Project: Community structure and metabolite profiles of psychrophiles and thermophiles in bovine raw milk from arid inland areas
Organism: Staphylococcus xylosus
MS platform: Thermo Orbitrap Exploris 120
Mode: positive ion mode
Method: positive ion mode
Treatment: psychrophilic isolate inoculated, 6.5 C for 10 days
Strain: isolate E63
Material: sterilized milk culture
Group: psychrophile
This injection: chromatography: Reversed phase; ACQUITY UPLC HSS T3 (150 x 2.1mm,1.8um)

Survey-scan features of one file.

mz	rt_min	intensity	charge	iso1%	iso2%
195.0880	4.09	3.0e5	-	-	-
109.1013	4.09	1.5e5	-	-	-
370.7363	4.09	1.2e5	2	35	-
173.1174	4.09	1.1e5	-	-	-
217.0699	4.09	1.0e5	-	-	-
363.4890	4.09	6.5e4	-	-	-
381.7273	4.09	5.9e4	-	-	-
375.7677	4.09	5.2e4	2	41	-
669.4559	4.09	5.1e4	-	-	-
740.4657	4.09	5.1e4	-	-	-
146.0603	4.09	4.5e4	-	-	-
267.9856	4.10	2.7e5	-	-	-
163.0756	4.10	1.6e5	1	11	-
153.0773	4.10	1.2e5	-	-	-
483.9818	4.10	8.5e4	-	-	-
362.2228	4.10	7.0e4	-	-	-
251.1758	4.10	6.2e4	-	-	-
217.1912	4.10	5.5e4	-	-	-
197.1077	4.10	4.5e4	-	-	-
352.4830	4.10	4.4e4	-	-	-
352.2318	4.10	7.3e4	-	-	-
340.2601	4.10	6.3e4	-	-	-
567.3646	4.11	7.6e4	1	37	-
284.1861	4.11	6.5e4	2	21	-
603.3415	4.11	5.3e4	1	44	42
137.0599	4.12	1.7e5	-	-	-
392.7494	4.12	8.1e4	2	32	-
401.2625	4.12	1.7e5	2	48	-
543.2961	4.12	1.2e5	1	40	-
606.3702	4.12	4.3e4	-	-	-
324.6213	4.13	8.9e4	-	-	-
384.2359	4.13	5.4e4	-	-	-
362.9874	4.14	1.3e5	-	-	-
281.7859	4.14	4.9e4	-	-	-
182.1906	4.14	3.7e5	1	13	-
429.2363	4.14	1.2e5	2	61	-
724.9668	4.14	1.0e5	2	82	-
460.3121	4.14	7.3e4	-	-	-
446.6397	4.14	4.8e4	-	-	-
667.9511	4.15	3.1e5	-	-	-
423.2758	4.15	1.9e5	2	47	-
345.4859	4.15	9.1e4	2	48	-
469.3280	4.15	8.1e4	1	33	-
414.7625	4.15	6.2e4	-	-	-
425.7535	4.15	4.9e4	-	-	-
406.2493	4.15	4.7e4	-	-	-
334.9810	4.16	1.5e5	-	-	-
445.9711	4.16	2.1e5	-	-	-
298.2230	4.16	6.5e4	-	-	-
281.1963	4.16	5.6e4	-	-	-
445.2889	4.17	1.7e5	2	39	-
276.5900	4.17	7.4e4	-	-	-
540.3641	4.17	5.5e4	3	60	-
324.8220	4.17	5.3e4	-	-	-
436.7754	4.17	5.4e4	2	54	-
668.4527	4.18	2.6e5	-	-	-
323.9744	4.18	8.9e4	-	-	-
321.2228	4.18	7.1e4	-	-	-
303.1784	4.18	4.5e4	-	-	-
477.2129	4.18	6.4e4	1	23	-
540.0295	4.18	5.8e4	-	-	-
524.2503	4.18	4.5e4	-	-	-
331.1548	4.19	6.0e4	-	-	-
290.9926	4.19	5.1e4	-	-	-
694.4226	4.19	4.3e4	2	82	-
467.3020	4.19	1.5e5	2	43	-
363.2383	4.19	1.2e5	-	-	-
241.2040	4.20	7.5e4	2	39	-
345.7367	4.20	5.9e4	-	-	-
218.0968	4.20	1.5e5	1	22	-
458.7888	4.20	4.3e4	2	45	-
228.2325	4.21	9.0e4	-	-	-
489.3152	4.21	1.1e5	2	63	-
467.2802	4.22	1.7e5	1	36	-
405.2741	4.22	4.8e4	-	-	-
449.2692	4.22	4.6e4	-	-	-
244.2155	4.23	8.3e4	-	-	-
729.3464	4.23	8.3e4	1	46	-
381.1456	4.23	6.9e4	-	-	-
125.0962	4.23	4.9e4	-	-	-
251.1857	4.23	2.0e5	1	14	-
469.3278	4.23	1.7e5	1	24	-
315.6153	4.23	6.7e4	-	-	-
300.2783	4.24	3.8e5	2	42	-
273.1677	4.24	2.9e5	1	15	-
200.5212	4.24	2.6e5	3	36	-
469.2954	4.24	2.0e5	1	33	-
511.3282	4.24	1.2e5	2	50	-
140.0682	4.24	7.3e4	-	-	-
262.2380	4.24	4.6e4	-	-	-
104.1071	4.25	6.5e4	-	-	-
533.3414	4.27	9.1e4	2	47	-
555.3541	4.27	1.1e5	2	60	-
485.3592	4.27	6.5e4	1	30	-
280.1913	4.27	5.1e4	-	-	-
113.0711	4.27	5.1e4	-	-	-
290.7920	4.28	9.8e4	-	-	-
271.1157	4.28	7.7e4	-	-	-
313.1777	4.28	6.2e4	-	-	-
324.4207	4.29	8.7e4	-	-	-
577.3679	4.29	8.6e4	2	50	-
262.1806	4.30	1.1e5	-	-	-
599.3810	4.31	6.5e4	2	51	-
174.1855	4.31	1.7e5	1	14	-
621.3941	4.31	5.4e4	2	60	-
127.1119	4.32	4.5e4	-	-	-
109.1013	4.32	3.4e5	1	9	-
643.4069	4.33	4.9e4	2	53	-
210.1280	4.34	6.2e4	-	-	-
235.1729	4.34	5.1e4	-	-	-
228.2325	4.35	1.4e5	1	19	-
334.0351	4.35	1.3e5	-	-	-
255.0633	4.35	6.3e4	-	-	-
124.0871	4.35	3.7e5	-	-	-
262.2381	4.35	3.5e5	1	15	-
173.0813	4.35	3.1e5	1	7	-
234.1341	4.35	1.1e5	-	-	-
317.0323	4.35	1.0e5	-	-	-
527.3013	4.35	8.9e4	1	41	-
362.0300	4.35	6.1e4	-	-	-
225.1391	4.35	4.9e4	-	-	-
155.0705	4.35	4.7e4	-	-	-
208.1125	4.36	1.0e5	1	20	-
200.1437	4.36	6.3e4	-	-	-
182.0450	4.37	2.7e5	1	9	-
168.0294	4.37	5.8e4	-	-	-
811.6402	4.37	5.1e4	-	-	-
302.0205	4.38	5.5e4	-	-	-
216.1961	4.39	7.8e4	-	-	-
284.0586	4.39	7.4e4	-	-	-
306.2644	4.39	8.5e4	1	21	-
160.0759	4.40	2.8e5	1	12	-
302.2120	4.40	1.5e5	1	21	-
251.1858	4.40	9.7e4	-	-	-
523.0021	4.40	4.5e4	3	68	-
232.1125	4.41	2.0e5	1	20	-
574.2869	4.42	4.5e4	-	-	-
212.1437	4.43	7.4e4	-	-	-
901.8236	4.43	6.3e4	-	-	-
358.2595	4.43	5.0e4	-	-	-
124.0871	4.44	4.1e5	-	-	-
227.0319	4.44	7.9e4	-	-	-
205.0499	4.44	6.2e4	-	-	-
163.0392	4.44	6.0e4	-	-	-
901.9350	4.44	6.0e4	-	-	-
185.1151	4.44	2.4e5	1	8	-
163.1331	4.44	9.8e4	-	-	-
179.1181	4.44	6.9e4	-	-	-
200.2013	4.44	4.6e4	-	-	-
219.1383	4.45	1.7e5	1	17	-
146.0603	4.46	6.5e4	-	-	-
499.2701	4.46	1.2e5	1	29	-
259.1235	4.46	7.9e4	-	-	-
724.9669	4.46	6.6e4	1	45	-
396.0922	4.46	4.6e4	-	-	-
283.1157	4.47	2.3e5	1	13	-
315.8161	4.47	7.4e4	-	-	-
394.0950	4.47	6.7e4	-	-	-
261.1335	4.47	9.5e4	-	-	-
198.1492	4.48	9.6e4	-	-	-
344.1322	4.48	6.0e4	-	-	-
263.1281	4.48	5.9e4	-	-	-
219.1020	4.50	5.4e4	-	-	-
222.1281	4.50	1.4e5	-	-	-
177.1277	4.51	9.6e4	-	-	-
469.2954	4.52	2.9e5	1	34	7
447.3323	4.54	1.3e5	2	48	-
243.1571	4.54	1.3e5	1	13	-
221.1752	4.54	5.2e4	-	-	-
190.0865	4.54	5.1e4	-	-	-
331.2098	4.55	9.7e4	1	18	-
243.2070	4.55	5.2e4	-	-	-
265.1889	4.55	5.1e4	-	-	-
309.2277	4.55	1.1e5	1	17	-
261.1126	4.55	5.8e4	-	-	-
540.3645	4.56	5.7e4	-	-	-
347.4278	4.56	5.5e4	-	-	-
160.0759	4.57	1.6e5	1	14	-
226.1594	4.57	1.0e5	-	-	-
224.1433	4.57	5.6e4	-	-	-
562.3726	4.57	5.5e4	1	37	-
529.3491	4.58	5.1e4	-	-	-
205.0604	4.60	4.3e4	-	-	-
183.0784	4.60	3.6e5	1	8	-
155.0470	4.60	6.3e4	-	-	-
198.1493	4.60	5.0e4	-	-	-
220.1311	4.61	8.1e4	-	-	-
182.1543	4.61	7.2e4	-	-	-
246.1281	4.62	2.2e5	-	-	-
244.1912	4.62	4.6e4	-	-	-
247.1315	4.64	5.0e4	-	-	-
292.2025	4.64	1.3e5	1	18	-
233.0789	4.64	8.7e4	-	-	-
314.1847	4.64	6.3e4	-	-	-
168.0294	4.65	4.6e4	-	-	-
243.1571	4.66	3.0e5	1	13	-
196.0608	4.66	2.7e5	1	11	-
263.1861	4.66	6.7e4	-	-	-
238.1594	4.66	5.7e4	-	-	-
219.1747	4.66	2.6e5	1	15	16
285.1677	4.67	5.7e4	-	-	-
540.0296	4.67	6.0e4	-	-	-
238.1209	4.67	5.1e4	-	-	-
290.2694	4.68	9.4e4	-	-	-
221.1151	4.69	5.7e4	-	-	-
236.2300	4.69	6.5e4	-	-	-
383.1455	4.70	9.2e4	-	-	-
423.1382	4.70	2.5e5	1	18	-
236.1437	4.70	1.4e5	-	-	-
509.2905	4.70	1.3e5	1	43	-
385.1476	4.70	6.3e4	-	-	-
471.4526	4.70	5.7e4	-	-	-
297.0585	4.70	4.6e4	-	-	-
418.1822	4.70	4.3e4	-	-	-
178.1229	4.71	3.9e5	1	13	-
102.0339	4.71	3.6e5	-	-	-
140.0683	4.71	2.4e5	-	-	-
385.6755	4.71	1.8e5	2	41	-
135.0806	4.71	1.5e5	-	-	-
365.1614	4.71	1.0e5	2	29	-
405.2738	4.71	8.1e4	-	-	-
576.3893	4.71	7.8e4	1	41	-
718.3284	4.71	7.7e4	2	113	-
401.1569	4.71	7.2e4	-	-	-
286.2380	4.71	7.1e4	-	-	-
187.0651	4.71	6.8e4	-	-	-
493.2955	4.71	6.7e4	1	44	-
790.2866	4.71	6.5e4	-	-	-
809.5403	4.71	5.4e4	2	102	-
248.1437	4.71	5.3e4	-	-	-
341.2342	4.71	5.0e4	-	-	-
655.3491	4.71	5.0e4	-	-	-
212.1648	4.71	3.8e5	1	14	-
393.6616	4.71	3.2e5	2	51	-
299.1646	4.71	2.3e5	1	14	-
252.1575	4.71	2.2e5	-	-	-
230.1754	4.71	2.0e5	-	-	-
791.2939	4.71	2.0e5	1	43	21
708.3963	4.71	1.5e5	1	42	-
781.2653	4.71	1.4e5	1	37	45
673.3593	4.71	1.2e5	1	44	-
744.2804	4.71	8.5e4	1	62	-
315.8159	4.71	6.4e4	-	-	-
372.1506	4.71	6.3e4	2	63	-
830.4299	4.71	5.4e4	-	-	-
256.1911	4.71	5.3e4	-	-	-
242.1755	4.72	1.1e5	-	-	-
901.7116	4.72	7.5e4	-	-	-
351.2437	4.72	6.5e4	-	-	-
107.0492	4.72	6.5e4	-	-	-
324.8220	4.72	6.4e4	-	-	-
901.5999	4.72	5.4e4	3	106	-
293.1732	4.72	5.4e4	-	-	-
281.1540	4.72	5.3e4	-	-	-
901.8238	4.72	4.7e4	-	-	-
290.9926	4.72	4.5e4	-	-	-
264.1574	4.72	1.8e5	1	16	-
230.1906	4.72	5.9e4	-	-	-
620.3952	4.72	4.4e4	-	-	-
519.4086	4.73	6.6e4	2	59	-
358.1478	4.73	1.4e5	-	-	-
268.1125	4.74	4.6e4	-	-	-
347.2310	4.74	4.3e5	1	21	-
325.2491	4.75	2.6e5	1	25	-
202.2169	4.75	4.0e5	1	13	-
340.2310	4.75	2.0e5	-	-	-
295.1731	4.75	1.3e5	1	15	-
240.1750	4.75	6.6e4	-	-	-
232.1125	4.76	1.3e5	1	26	-
257.2227	4.76	6.4e4	-	-	-
279.2047	4.76	5.9e4	-	-	-
265.2014	4.76	4.5e4	-	-	-
764.4714	4.76	6.7e4	1	52	-
262.2381	4.78	7.9e4	-	-	-
438.3222	4.78	5.4e4	-	-	-
222.1469	4.79	2.5e5	1	14	-
216.1962	4.79	1.6e5	1	14	-
334.2960	4.79	1.4e5	1	17	-
262.2171	4.79	1.3e5	1	16	-
238.1783	4.79	6.3e4	-	-	-
294.2355	4.79	4.9e4	-	-	-
200.1649	4.80	2.0e5	1	12	-
376.2027	4.80	5.7e4	-	-	-
213.1101	4.80	4.5e4	-	-	-
196.0761	4.80	9.9e4	1	16	-
189.0550	4.81	1.9e5	1	11	-
306.2433	4.81	1.1e5	1	27	-
264.2327	4.81	8.0e4	-	-	-
211.0370	4.81	2.2e5	1	12	-
219.1747	4.81	9.5e4	-	-	-
291.1445	4.82	1.1e5	-	-	-
308.1711	4.82	8.7e4	-	-	-
336.2025	4.82	5.3e4	-	-	-
244.2275	4.82	1.5e5	1	17	-
260.1438	4.82	1.4e5	-	-	-
583.3778	4.82	4.4e4	2	69	-
304.2851	4.83	5.1e4	-	-	-
252.1750	4.84	5.5e4	-	-	-
605.3904	4.84	4.3e4	2	60	-
360.2935	4.86	1.3e5	1	23	-
204.1022	4.86	5.4e4	-	-	-
329.1688	4.86	2.6e5	1	24	-
125.0962	4.86	1.1e5	-	-	-
247.1545	4.86	1.0e5	-	-	-
113.0599	4.87	8.2e4	-	-	-
274.2383	4.87	6.3e4	-	-	-
250.1595	4.87	7.9e4	-	-	-
485.2906	4.87	6.4e4	-	-	-
334.2381	4.87	5.9e4	-	-	-
778.4871	4.88	5.6e4	1	37	-
178.0996	4.89	7.9e4	-	-	-
262.1593	4.89	5.0e4	-	-	-
234.1468	4.89	6.1e4	-	-	-
112.0185	4.90	3.4e5	-	-	-
315.1783	4.90	5.5e4	-	-	-
228.2325	4.90	4.9e4	-	-	-
270.2432	4.91	5.2e4	-	-	-
302.1225	4.91	4.6e4	-	-	-
159.1170	4.91	5.4e4	-	-	-
437.1537	4.93	3.2e5	1	25	-
380.2624	4.93	2.6e5	1	25	-
397.1611	4.93	1.9e5	1	19	-
377.8194	4.93	2.7e5	2	46	-
272.1430	4.93	5.6e4	-	-	-
188.1072	4.94	1.5e5	1	15	-
527.3012	4.94	1.5e5	1	32	-
567.2937	4.94	7.5e4	1	35	-
252.2153	4.94	7.3e4	3	62	-
651.0082	4.94	7.2e4	-	-	-
237.1474	4.94	5.2e4	-	-	-
198.1856	4.94	1.5e5	-	-	-
186.1854	4.94	8.6e4	-	-	-
302.1967	4.94	6.9e4	-	-	-
208.1698	4.94	4.9e4	-	-	-
245.1752	4.94	4.9e4	-	-	-
181.1589	4.94	4.4e4	-	-	-
180.1749	4.95	1.2e5	-	-	-
521.1579	4.95	9.2e4	1	37	-
513.2853	4.95	5.7e4	1	43	-
590.3842	4.95	4.3e4	-	-	-
426.3011	4.96	2.4e5	1	35	-
282.1281	4.96	5.8e4	-	-	-
650.6069	4.96	4.4e4	-	-	-
581.3818	4.96	2.5e5	1	37	8
599.3927	4.96	2.4e5	1	39	9
291.1947	4.96	6.0e4	-	-	-
345.1160	4.96	4.6e4	-	-	-
634.4103	4.96	4.6e4	-	-	-
198.0918	4.97	4.8e4	-	-	-
193.0862	4.97	9.8e4	-	-	-
304.2853	4.97	5.5e4	-	-	-
625.2554	4.98	8.6e4	1	43	-
471.2198	4.98	4.3e4	1	47	-
179.0418	4.98	4.9e4	-	-	-
258.1280	4.99	5.4e4	-	-	-
339.1573	5.00	1.1e5	-	-	-
353.1461	5.00	9.3e4	1	36	-
109.1014	5.00	7.3e4	-	-	-
144.1385	5.01	1.7e5	-	-	-
188.1073	5.02	2.6e5	1	15	-
207.1419	5.02	1.6e5	-	-	-
208.1128	5.02	5.2e4	-	-	-
266.2482	5.03	4.8e4	-	-	-
274.1595	5.03	6.8e4	-	-	-
583.3978	5.04	3.8e5	1	37	8
292.2024	5.04	6.2e4	2	42	-
259.0581	5.04	2.4e5	1	13	-
512.3602	5.04	1.3e5	1	44	-
228.2689	5.04	6.8e4	-	-	-
232.1911	5.04	4.9e4	-	-	-
129.0700	5.05	4.9e4	-	-	-
230.2119	5.05	4.7e4	-	-	-
406.3534	5.05	1.1e5	1	30	-
112.5198	5.05	4.7e4	-	-	-
210.0917	5.06	2.4e5	1	15	-
301.1991	5.06	9.8e4	-	-	-
450.3796	5.06	5.0e4	-	-	-
279.2171	5.07	4.6e4	-	-	-
215.1839	5.07	5.9e4	-	-	-
112.0188	5.08	4.3e5	-	-	-
219.1746	5.08	4.8e4	-	-	-
216.1597	5.08	2.5e5	1	10	-
238.1418	5.08	2.3e5	-	-	-
170.1178	5.08	7.3e4	-	-	-
376.2028	5.08	4.6e4	-	-	-
214.1805	5.09	4.4e5	-	-	-
197.1539	5.09	4.3e4	-	-	-
196.0760	5.09	2.7e5	1	15	-
251.2010	5.10	1.7e5	1	19	-
269.2116	5.10	9.1e4	-	-	-
245.7335	5.10	5.9e4	-	-	-
195.1383	5.11	1.4e5	-	-	-
235.1309	5.11	1.9e5	1	9	-
213.1489	5.11	5.3e4	-	-	-
230.1754	5.11	4.3e4	-	-	-
290.0818	5.12	6.1e4	-	-	-
173.1650	5.12	5.6e4	-	-	-
160.0521	5.12	4.6e4	-	-	-
312.0638	5.12	1.2e5	1	22	-
330.5009	5.12	4.5e4	-	-	-
